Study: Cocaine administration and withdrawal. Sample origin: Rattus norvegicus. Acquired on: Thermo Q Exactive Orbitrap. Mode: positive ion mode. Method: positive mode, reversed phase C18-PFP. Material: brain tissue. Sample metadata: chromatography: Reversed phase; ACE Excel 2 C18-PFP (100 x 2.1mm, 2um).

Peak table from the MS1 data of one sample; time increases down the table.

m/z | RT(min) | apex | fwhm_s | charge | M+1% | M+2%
558.9 | 3.73 | 4.7e4 | 2 | - | - | -
410.0 | 3.73 | 3.8e4 | 2 | - | - | -
482.2 | 3.73 | 3.3e4 | 2 | 1 | 29 | -
318.1 | 3.73 | 3.3e4 | 3 | - | - | -
564.8 | 3.73 | 3.0e4 | 2 | - | - | -
387.7 | 3.73 | 2.9e4 | 3 | - | - | -
270.0 | 3.73 | 2.8e4 | 5 | - | - | -
364.2 | 3.73 | 2.7e4 | 2 | - | - | -
403.2 | 3.73 | 2.6e4 | 3 | - | - | -
868.5 | 3.73 | 2.6e4 | 3 | - | - | -
335.0 | 3.73 | 2.5e4 | 2 | - | - | -
319.1 | 3.73 | 2.5e4 | 3 | - | - | -
416.1 | 3.73 | 9.9e4 | 2 | 1 | 35 | -
320.9 | 3.73 | 8.8e4 | 2 | - | - | -
179.4 | 3.73 | 8.2e4 | 2 | - | - | -
359.2 | 3.73 | 7.9e4 | 2 | - | - | -
400.0 | 3.73 | 7.5e4 | 2 | - | - | -
407.1 | 3.73 | 7.2e4 | 2 | - | - | -
476.1 | 3.73 | 6.9e4 | 2 | - | - | -
475.3 | 3.73 | 6.5e4 | 3 | - | - | -
363.3 | 3.73 | 5.9e4 | 2 | - | - | -
828.4 | 3.73 | 5.8e4 | 2 | 1 | 59 | -
425.7 | 3.73 | 5.5e4 | 1 | 1 | 33 | 23
409.1 | 3.73 | 5.1e4 | 2 | - | - | -
408.1 | 3.73 | 5.1e4 | 2 | - | - | -
393.4 | 3.73 | 5.0e4 | 2 | - | - | -
557.8 | 3.73 | 4.6e4 | 2 | - | - | -
555.7 | 3.73 | 4.2e4 | 2 | - | - | -
556.7 | 3.73 | 4.0e4 | 2 | - | - | -
373.1 | 3.73 | 3.7e4 | 2 | - | - | -
411.1 | 3.73 | 3.2e4 | 3 | - | - | -
833.7 | 3.73 | 3.1e4 | 2 | 1 | 54 | -
392.3 | 3.73 | 2.9e4 | 3 | - | - | -
448.0 | 3.73 | 2.8e4 | 2 | - | - | -
327.2 | 3.73 | 2.8e4 | 2 | - | - | -
289.4 | 3.73 | 2.8e4 | 2 | - | - | -
388.4 | 3.73 | 2.6e4 | 2 | - | - | -
397.8 | 3.73 | 2.6e4 | 2 | - | - | -
459.4 | 3.73 | 2.5e4 | 4 | - | - | -
562.4 | 3.74 | 6.1e4 | 3 | - | - | -
320.1 | 3.74 | 4.7e4 | 2 | - | - | -
399.1 | 3.74 | 4.2e4 | 2 | - | - | -
429.2 | 3.74 | 4.0e4 | 2 | - | - | -
443.9 | 3.74 | 2.8e4 | 2 | - | - | -
315.9 | 3.74 | 2.6e4 | 4 | - | - | -
916.5 | 3.75 | 9.5e4 | 3 | 1 | 35 | -
345.2 | 3.75 | 8.0e4 | 2 | - | - | -
379.0 | 3.75 | 7.3e4 | 2 | 1 | 27 | 18
361.2 | 3.75 | 7.2e4 | 3 | - | - | -
360.2 | 3.75 | 6.3e4 | 3 | - | - | -
276.2 | 3.75 | 5.6e4 | 2 | - | - | -
346.3 | 3.75 | 4.4e4 | 2 | - | - | -
749.6 | 3.75 | 4.0e4 | 3 | - | - | -
362.2 | 3.75 | 3.6e4 | 3 | - | - | -
377.0 | 3.75 | 8.8e4 | 2 | - | - | -
376.1 | 3.75 | 7.3e4 | 3 | - | - | -
103.2 | 3.75 | 5.0e4 | 76 | - | - | -
661.0 | 3.75 | 2.6e4 | 4 | - | - | -
333.3 | 3.76 | 3.1e4 | 2 | - | - | -
185.2 | 3.77 | 1.2e5 | 4 | - | - | -
881.7 | 3.77 | 9.0e4 | 2 | - | - | -
375.2 | 3.77 | 5.1e4 | 3 | - | - | -
250.1 | 3.77 | 4.1e4 | 2 | - | - | -
934.8 | 3.77 | 2.7e4 | 5 | - | - | -
584.3 | 3.78 | 4.0e4 | 4 | - | - | -
585.2 | 3.78 | 3.7e4 | 2 | - | - | -
584.6 | 3.78 | 5.3e4 | 3 | - | - | -
438.2 | 3.78 | 4.1e4 | 2 | - | - | -
887.2 | 3.78 | 3.9e4 | 4 | - | - | -
392.0 | 3.78 | 3.8e4 | 2 | - | - | -
504.4 | 3.78 | 3.7e4 | 2 | - | - | -
972.8 | 3.78 | 2.5e4 | 2 | - | - | -
436.8 | 3.79 | 1.1e5 | 2 | - | - | -
900.8 | 3.79 | 7.2e4 | 2 | - | - | -
447.8 | 3.79 | 5.7e4 | 1 | 1 | 36 | -
428.3 | 3.79 | 5.5e4 | 2 | - | - | -
893.0 | 3.79 | 4.9e4 | 3 | 1 | 82 | -
894.9 | 3.79 | 4.2e4 | 3 | 1 | 71 | -
935.7 | 3.79 | 2.9e4 | 4 | - | - | -
928.8 | 3.79 | 2.6e4 | 7 | - | - | -
889.2 | 3.80 | 1.2e5 | 2 | 1 | 41 | -
848.4 | 3.80 | 7.9e4 | 2 | - | - | -
887.8 | 3.80 | 7.4e4 | 2 | - | - | -
313.1 | 3.80 | 7.2e4 | 2 | - | - | -
898.5 | 3.80 | 4.8e4 | 4 | - | - | -
879.0 | 3.80 | 4.7e4 | 2 | 1 | 40 | -
904.2 | 3.80 | 3.9e4 | 2 | 1 | 53 | -
911.5 | 3.80 | 3.5e4 | 2 | 1 | 88 | -
726.7 | 3.80 | 2.8e4 | 5 | - | - | -
871.5 | 3.80 | 5.7e4 | 6 | 1 | 72 | -
879.5 | 3.80 | 5.3e4 | 3 | 1 | 36 | -
909.4 | 3.80 | 3.2e4 | 4 | 1 | 90 | -
902.9 | 3.80 | 3.1e4 | 3 | - | - | -
907.5 | 3.80 | 2.9e4 | 3 | 1 | 52 | -
314.2 | 3.80 | 2.8e4 | 9 | - | - | -
847.1 | 3.80 | 2.7e4 | 2 | - | - | -
606.4 | 3.81 | 5.0e4 | 5 | - | - | -
230.1 | 3.82 | 6.7e4 | 4 | - | - | -
193.2 | 3.82 | 5.4e4 | 4 | - | - | -
271.4 | 3.82 | 3.2e4 | 3 | - | - | -
875.8 | 3.82 | 5.0e4 | 3 | 1 | 52 | -
340.2 | 3.82 | 3.6e4 | 4 | - | - | -
526.4 | 3.82 | 3.5e4 | 2 | - | - | -
363.2 | 3.82 | 2.5e4 | 3 | - | - | -
165.1 | 3.83 | 9.8e4 | 3 | - | - | -
874.4 | 3.83 | 8.9e4 | 2 | 1 | 40 | -
872.3 | 3.83 | 6.1e4 | 2 | 1 | 74 | -
272.0 | 3.83 | 3.7e4 | 4 | - | - | -
863.8 | 3.83 | 3.7e4 | 2 | - | - | -
460.3 | 3.83 | 3.6e4 | 2 | 1 | 30 | -
864.8 | 3.83 | 3.5e4 | 2 | - | - | -
862.7 | 3.83 | 3.3e4 | 3 | - | - | -
869.3 | 3.83 | 3.1e4 | 3 | - | - | -
458.7 | 3.84 | 9.5e4 | 3 | 1 | 38 | -
469.9 | 3.84 | 6.8e4 | 1 | 1 | 22 | -
228.0 | 3.84 | 5.4e4 | 3 | - | - | -
450.3 | 3.84 | 4.2e4 | 2 | - | - | -
455.4 | 3.84 | 4.2e4 | 3 | - | - | -
929.6 | 3.84 | 4.2e4 | 5 | - | - | -
211.1 | 3.84 | 4.2e4 | 6 | - | - | -
870.1 | 3.84 | 3.7e4 | 3 | - | - | -
779.6 | 3.84 | 3.3e4 | 3 | - | - | -
233.1 | 3.84 | 3.3e4 | 3 | - | - | -
451.0 | 3.84 | 2.5e4 | 3 | - | - | -
868.0 | 3.84 | 3.5e4 | 3 | - | - | -
317.2 | 3.85 | 6.7e4 | 2 | - | - | -
316.1 | 3.85 | 4.7e4 | 3 | - | - | -
351.1 | 3.85 | 4.5e4 | 2 | - | - | -
857.5 | 3.85 | 2.6e4 | 5 | - | - | -
333.2 | 3.86 | 9.1e4 | 4 | - | - | -
722.2 | 3.86 | 4.7e4 | 2 | - | - | -
725.5 | 3.86 | 4.1e4 | 4 | - | - | -
763.7 | 3.86 | 3.8e4 | 3 | - | - | -
952.7 | 3.86 | 3.0e4 | 8 | - | - | -
206.1 | 3.87 | 8.6e4 | 2 | - | - | -
189.1 | 3.87 | 5.2e4 | 3 | - | - | -
716.6 | 3.87 | 4.6e4 | 3 | - | - | -
157.2 | 3.87 | 4.5e4 | 3 | - | - | -
725.0 | 3.87 | 5.4e4 | 3 | - | - | -
548.3 | 3.87 | 3.0e4 | 2 | - | - | -
352.1 | 3.88 | 1.2e5 | 2 | 1 | 15 | 11
334.2 | 3.88 | 1.1e5 | 3 | - | - | -
735.1 | 3.88 | 3.7e4 | 4 | - | - | -
850.6 | 3.88 | 3.6e4 | 4 | - | - | -
607.0 | 3.88 | 3.3e4 | 3 | - | - | -
405.1 | 3.88 | 3.3e4 | 3 | - | - | -
555.1 | 3.88 | 3.2e4 | 2 | - | - | -
653.3 | 3.88 | 3.2e4 | 2 | - | - | -
799.7 | 3.88 | 3.1e4 | 6 | - | - | -
480.9 | 3.89 | 8.9e4 | 2 | 1 | 50 | -
921.4 | 3.89 | 7.7e4 | 3 | - | - | -
325.3 | 3.89 | 6.9e4 | 3 | 1 | 35 | -
472.4 | 3.89 | 6.8e4 | 1 | 1 | 37 | -
402.1 | 3.89 | 6.6e4 | 2 | - | - | -
410.2 | 3.89 | 6.2e4 | 2 | - | - | -
628.3 | 3.89 | 6.1e4 | 4 | 1 | 50 | -
492.0 | 3.89 | 5.8e4 | 1 | - | - | -
624.0 | 3.89 | 5.3e4 | 2 | - | - | -
404.1 | 3.89 | 5.2e4 | 2 | - | - | -
634.7 | 3.89 | 5.0e4 | 2 | - | - | -
622.9 | 3.89 | 4.8e4 | 2 | - | - | -
412.2 | 3.89 | 4.7e4 | 3 | - | - | -
920.3 | 3.89 | 4.6e4 | 3 | - | - | -
657.2 | 3.89 | 4.6e4 | 1 | 1 | 52 | -
652.8 | 3.89 | 4.3e4 | 3 | - | - | -
922.8 | 3.89 | 4.3e4 | 3 | 1 | 71 | -
633.6 | 3.89 | 4.0e4 | 3 | - | - | -
926.9 | 3.89 | 3.7e4 | 3 | - | - | -
924.7 | 3.89 | 3.4e4 | 3 | 1 | 91 | -
655.2 | 3.89 | 3.4e4 | 3 | - | - | -
928.8 | 3.89 | 3.4e4 | 2 | 1 | 87 | -
411.2 | 3.89 | 3.3e4 | 2 | - | - | -
414.2 | 3.89 | 3.2e4 | 2 | - | - | -
403.1 | 3.89 | 3.2e4 | 3 | - | - | -
413.3 | 3.89 | 3.2e4 | 3 | - | - | -
94.2 | 3.89 | 3.0e4 | 25 | - | - | -
134.2 | 3.89 | 3.0e4 | 4 | - | - | -
482.9 | 3.89 | 2.7e4 | 2 | - | - | -
401.1 | 3.90 | 7.6e4 | 2 | - | - | -
620.1 | 3.90 | 7.0e4 | 2 | - | - | -
496.4 | 3.90 | 4.8e4 | 2 | - | - | -
618.9 | 3.90 | 4.7e4 | 3 | - | - | -
926.2 | 3.90 | 4.1e4 | 3 | 1 | 62 | -
600.9 | 3.90 | 3.6e4 | 2 | - | - | -
497.1 | 3.90 | 3.4e4 | 2 | - | - | -
386.2 | 3.90 | 2.9e4 | 3 | - | - | -
656.1 | 3.90 | 2.9e4 | 2 | - | - | -
387.1 | 3.90 | 2.6e4 | 3 | - | - | -
631.9 | 3.90 | 2.5e4 | 3 | - | - | -
406.1 | 3.90 | 2.5e4 | 3 | - | - | -
918.8 | 3.90 | 2.5e4 | 4 | - | - | -
650.6 | 3.90 | 5.7e4 | 4 | 1 | 50 | -
455.4 | 3.90 | 3.2e4 | 2 | 1 | 48 | -
846.5 | 3.91 | 5.6e4 | 4 | - | - | -
222.1 | 3.91 | 4.5e4 | 4 | - | - | -
190.1 | 3.91 | 3.7e4 | 3 | - | - | -
335.2 | 3.92 | 5.1e4 | 2 | 1 | 37 | -
95.3 | 3.92 | 9.4e4 | 6 | - | - | -
494.3 | 3.92 | 5.0e4 | 2 | - | - | -
848.2 | 3.92 | 4.4e4 | 2 | 1 | 69 | -
504.3 | 3.92 | 4.2e4 | 2 | 1 | 35 | -
832.7 | 3.92 | 4.1e4 | 2 | 1 | 58 | -
981.9 | 3.92 | 2.8e4 | 3 | - | - | -
931.5 | 3.92 | 2.5e4 | 4 | 1 | 46 | -
512.1 | 3.93 | 1.2e5 | 2 | 1 | 14 | -
975.9 | 3.93 | 9.0e4 | 3 | 1 | 94 | -
164.1 | 3.93 | 7.1e4 | 9 | - | - | -
502.8 | 3.93 | 7.1e4 | 3 | - | - | -
972.4 | 3.93 | 6.8e4 | 3 | 1 | 87 | -
146.3 | 3.93 | 6.0e4 | 8 | - | - | -
513.9 | 3.93 | 4.7e4 | 3 | - | - | -
949.2 | 3.93 | 4.4e4 | 2 | - | - | -
838.5 | 3.93 | 3.8e4 | 5 | - | - | -
898.6 | 3.93 | 3.7e4 | 3 | - | - | -
813.6 | 3.93 | 3.2e4 | 3 | - | - | -
672.5 | 3.93 | 3.1e4 | 6 | - | - | -
797.9 | 3.93 | 2.8e4 | 2 | - | - | -
437.1 | 3.93 | 2.8e4 | 2 | - | - | -
997.3 | 3.93 | 2.7e4 | 3 | - | - | -
908.2 | 3.93 | 2.7e4 | 2 | - | - | -
818.6 | 3.93 | 2.6e4 | 3 | 1 | 78 | -
963.8 | 3.94 | 7.3e4 | 1 | - | - | -
975.6 | 3.94 | 4.6e4 | 5 | 1 | 90 | -
795.3 | 3.94 | 4.0e4 | 2 | - | - | -
811.5 | 3.94 | 3.7e4 | 2 | - | - | -
882.5 | 3.94 | 3.2e4 | 1 | - | - | -
969.0 | 3.94 | 3.1e4 | 2 | - | - | -
968.0 | 3.94 | 3.1e4 | 4 | - | - | -
855.9 | 3.94 | 2.8e4 | 3 | 1 | 63 | -
840.5 | 3.94 | 2.6e4 | 4 | - | - | -
895.0 | 3.94 | 4.2e4 | 4 | 1 | 49 | -
789.9 | 3.94 | 3.1e4 | 3 | - | - | -
810.7 | 3.94 | 2.8e4 | 5 | - | - | -
989.7 | 3.94 | 2.5e4 | 4 | - | - | -
159.2 | 3.95 | 6.6e4 | 3 | - | - | -
903.4 | 3.95 | 5.9e4 | 2 | 1 | 42 | -
177.0 | 3.95 | 4.8e4 | 43 | - | - | -
274.2 | 3.95 | 3.5e4 | 2 | - | - | -
821.1 | 3.95 | 3.4e4 | 3 | - | - | -
856.8 | 3.95 | 3.1e4 | 4 | - | - | -
927.8 | 3.95 | 3.0e4 | 6 | 1 | 34 | -
892.3 | 3.95 | 3.0e4 | 4 | - | - | -
694.7 | 3.95 | 2.9e4 | 3 | - | - | -
822.2 | 3.95 | 2.9e4 | 4 | - | - | -
987.0 | 3.96 | 5.1e4 | 4 | - | - | -
293.1 | 3.96 | 3.9e4 | 2 | - | - | -
469.1 | 3.96 | 3.1e4 | 3 | - | - | -
905.1 | 3.96 | 2.8e4 | 3 | - | - | -
524.9 | 3.97 | 1.2e5 | 2 | - | - | -
294.2 | 3.97 | 6.9e4 | 2 | - | - | -
516.4 | 3.97 | 5.8e4 | 2 | - | - | -
986.7 | 3.97 | 4.9e4 | 4 | 1 | 69 | -
853.6 | 3.97 | 4.8e4 | 3 | 1 | 47 | -
902.6 | 3.97 | 4.6e4 | 2 | - | - | -
526.3 | 3.97 | 4.3e4 | 2 | 1 | 43 | -
843.3 | 3.97 | 4.1e4 | 4 | 1 | 73 | -
858.6 | 3.97 | 3.5e4 | 3 | 1 | 61 | -
887.7 | 3.97 | 3.2e4 | 2 | - | - | -
891.2 | 3.97 | 3.2e4 | 3 | - | - | -
148.1 | 3.97 | 3.1e4 | 39 | - | - | -
897.9 | 3.97 | 3.1e4 | 4 | - | - | -
824.5 | 3.97 | 2.8e4 | 4 | - | - | -
534.0 | 3.97 | 9.2e4 | 3 | - | - | -
317.2 | 3.97 | 5.8e4 | 3 | - | - | -
841.3 | 3.97 | 5.2e4 | 3 | 1 | 68 | -
859.1 | 3.97 | 4.8e4 | 2 | - | - | -
835.9 | 3.97 | 4.7e4 | 3 | 1 | 36 | -
318.2 | 3.97 | 4.7e4 | 2 | - | - | -
86.5 | 3.97 | 3.6e4 | 5 | - | - | -
536.5 | 3.97 | 3.1e4 | 2 | 1 | 42 | 27
481.3 | 3.97 | 2.9e4 | 1 | 1 | 48 | -
839.4 | 3.97 | 2.6e4 | 5 | - | - | -
203.1 | 3.98 | 5.5e4 | 4 | - | - | -
305.1 | 3.98 | 4.7e4 | 2 | - | - | -
770.6 | 3.98 | 2.6e4 | 4 | - | - | -
225.1 | 3.99 | 3.3e4 | 4 | - | - | -
982.5 | 4.00 | 3.9e4 | 3 | - | - | -
258.1 | 4.00 | 3.2e4 | 3 | - | - | -
716.4 | 4.00 | 2.7e4 | 3 | 1 | 30 | -
483.7 | 4.00 | 2.7e4 | 4 | - | - | -
242.0 | 4.00 | 7.2e4 | 2 | - | - | -
548.2 | 4.00 | 5.0e4 | 3 | - | - | -
878.3 | 4.00 | 2.9e4 | 3 | - | - | -
546.9 | 4.01 | 7.5e4 | 2 | - | - | -
557.8 | 4.01 | 5.1e4 | 2 | - | - | -
95.0 | 4.01 | 4.5e4 | 4 | - | - | -
374.3 | 4.01 | 2.8e4 | 3 | - | - | -
298.2 | 4.02 | 7.4e4 | 2 | - | - | -
775.8 | 4.02 | 5.0e4 | 2 | - | - | -
299.3 | 4.02 | 4.2e4 | 2 | - | - | -
789.6 | 4.02 | 3.4e4 | 4 | - | - | -
428.4 | 4.02 | 3.1e4 | 2 | 1 | 43 | 22
773.7 | 4.02 | 2.9e4 | 2 | - | - | -
774.9 | 4.02 | 2.7e4 | 4 | - | - | -
786.3 | 4.03 | 4.0e4 | 2 | 1 | 44 | -
340.3 | 4.03 | 3.7e4 | 4 | 1 | 34 | -
936.6 | 4.03 | 3.4e4 | 4 | 1 | 80 | -
790.7 | 4.03 | 3.2e4 | 3 | - | - | -
960.5 | 4.03 | 3.0e4 | 3 | - | - | -
788.6 | 4.03 | 2.6e4 | 1 | - | - | -
570.4 | 4.04 | 4.9e4 | 2 | - | - | -
951.8 | 4.04 | 3.9e4 | 5 | - | - | -
580.0 | 4.04 | 3.4e4 | 3 | - | - | -
447.2 | 4.04 | 2.6e4 | 3 | - | - | -
957.1 | 4.05 | 6.5e4 | 3 | 1 | 57 | -
560.4 | 4.05 | 6.2e4 | 3 | - | - | -
568.8 | 4.05 | 5.2e4 | 2 | - | - | -
391.1 | 4.05 | 3.9e4 | 3 | - | - | -
965.5 | 4.05 | 3.1e4 | 1 | - | - | -
917.5 | 4.05 | 2.7e4 | 2 | - | - | -
969.4 | 4.05 | 2.5e4 | 4 | - | - | -
957.7 | 4.05 | 4.3e4 | 5 | - | - | -
764.3 | 4.05 | 3.5e4 | 3 | 1 | 44 | -
334.2 | 4.05 | 3.4e4 | 2 | - | - | -
972.8 | 4.05 | 2.8e4 | 2 | - | - | -
970.6 | 4.05 | 2.5e4 | 3 | 1 | 61 | -
951.5 | 4.06 | 2.7e4 | 3 | - | - | -
971.0 | 4.06 | 2.5e4 | 3 | 1 | 61 | -
950.1 | 4.07 | 3.4e4 | 4 | - | - | -
590.9 | 4.07 | 6.6e4 | 2 | - | - | -
405.7 | 4.07 | 6.0e4 | 2 | - | - | -
582.4 | 4.07 | 4.2e4 | 2 | - | - | -
602.0 | 4.07 | 4.1e4 | 3 | - | - | -
849.6 | 4.07 | 3.4e4 | 2 | 1 | 62 | -
592.3 | 4.07 | 3.1e4 | 3 | - | - | -
851.5 | 4.07 | 2.9e4 | 3 | - | - | -
974.4 | 4.07 | 2.6e4 | 4 | - | - | -
216.2 | 4.08 | 4.4e4 | 8 | - | - | -
975.0 | 4.08 | 4.1e4 | 5 | - | - | -
241.2 | 4.09 | 3.0e4 | 3 | - | - | -
363.1 | 4.09 | 2.9e4 | 2 | - | - | -
807.4 | 4.09 | 2.9e4 | 5 | - | - | -
815.8 | 4.09 | 2.9e4 | 3 | - | - | -
929.5 | 4.10 | 2.5e4 | 3 | - | - | -
161.1 | 4.10 | 8.5e4 | 4 | - | - | -
129.2 | 4.10 | 8.3e4 | 3 | - | - | -
300.3 | 4.10 | 5.8e4 | 3 | - | - | -
201.0 | 4.10 | 5.4e4 | 42 | - | - | -
301.3 | 4.10 | 2.8e4 | 5 | - | - | -
604.2 | 4.10 | 2.8e4 | 4 | - | - | -
420.4 | 4.11 | 1.0e5 | 2 | - | - | -
612.9 | 4.11 | 6.1e4 | 2 | - | - | -
414.8 | 4.11 | 4.4e4 | 3 | - | - | -
422.1 | 4.11 | 4.2e4 | 3 | - | - | -
623.9 | 4.11 | 4.0e4 | 2 | - | - | -
614.3 | 4.11 | 3.8e4 | 2 | - | - | -
870.5 | 4.11 | 2.9e4 | 8 | - | - | -
421.1 | 4.11 | 2.6e4 | 3 | - | - | -
977.2 | 4.12 | 3.1e4 | 2 | - | - | -
302.2 | 4.12 | 3.1e4 | 3 | - | - | -
826.7 | 4.12 | 3.0e4 | 3 | - | - | -
156.1 | 4.12 | 2.7e4 | 3 | - | - | -
403.4 | 4.12 | 2.6e4 | 3 | - | - | -
884.8 | 4.12 | 2.5e4 | 5 | - | - | -
848.0 | 4.13 | 1.0e5 | 2 | 1 | 39 | -
845.7 | 4.13 | 8.5e4 | 3 | - | - | -
916.2 | 4.13 | 7.7e4 | 2 | - | - | -
926.9 | 4.13 | 6.5e4 | 3 | - | - | -
194.3 | 4.13 | 6.0e4 | 5 | - | - | -
217.1 | 4.13 | 5.9e4 | 3 | - | - | -
862.1 | 4.13 | 5.2e4 | 3 | - | - | -
937.2 | 4.13 | 5.2e4 | 3 | - | - | -
855.3 | 4.13 | 4.2e4 | 3 | 1 | 49 | -
926.0 | 4.13 | 3.7e4 | 4 | - | - | -
864.2 | 4.13 | 3.0e4 | 4 | - | - | -
881.9 | 4.13 | 3.0e4 | 1 | - | - | -
861.2 | 4.13 | 2.9e4 | 2 | - | - | -
254.1 | 4.13 | 2.7e4 | 4 | - | - | -
303.2 | 4.13 | 2.5e4 | 4 | - | - | -
813.0 | 4.13 | 9.3e4 | 2 | 1 | 43 | 29
975.3 | 4.13 | 8.5e4 | 3 | - | - | -
929.1 | 4.13 | 7.3e4 | 2 | 1 | 59 | -
913.3 | 4.13 | 6.6e4 | 3 | - | - | -
956.5 | 4.13 | 6.2e4 | 3 | - | - | -
921.4 | 4.13 | 4.9e4 | 3 | 1 | 74 | -
326.1 | 4.13 | 4.2e4 | 4 | - | - | -
955.6 | 4.13 | 4.1e4 | 3 | - | - | -
858.6 | 4.13 | 3.7e4 | 3 | - | - | -
859.5 | 4.13 | 3.7e4 | 2 | 1 | 66 | -
996.3 | 4.13 | 3.6e4 | 2 | - | - | -
825.6 | 4.13 | 3.2e4 | 3 | - | - | -
865.7 | 4.13 | 3.2e4 | 3 | - | - | -
893.8 | 4.13 | 3.1e4 | 3 | - | - | -
636.7 | 4.13 | 2.9e4 | 3 | - | - | -
834.3 | 4.13 | 2.8e4 | 4 | - | - | -
746.0 | 4.13 | 2.6e4 | 3 | - | - | -
863.6 | 4.13 | 2.6e4 | 4 | - | - | -
745.2 | 4.13 | 2.6e4 | 4 | - | - | -
838.9 | 4.13 | 2.6e4 | 7 | - | - | -
431.4 | 4.13 | 2.5e4 | 3 | - | - | -
885.9 | 4.13 | 2.5e4 | 3 | - | - | -
696.9 | 4.13 | 2.5e4 | 3 | - | - | -
989.2 | 4.14 | 1.0e5 | 2 | 1 | 34 | 25
916.7 | 4.14 | 7.7e4 | 4 | 1 | 22 | -
894.7 | 4.14 | 7.4e4 | 3 | 1 | 51 | -
913.7 | 4.14 | 6.8e4 | 4 | 1 | 65 | -
915.5 | 4.14 | 6.7e4 | 3 | - | - | -
976.0 | 4.14 | 6.6e4 | 3 | - | - | -
634.9 | 4.14 | 5.0e4 | 2 | 1 | 49 | -
436.7 | 4.14 | 4.7e4 | 2 | - | - | -
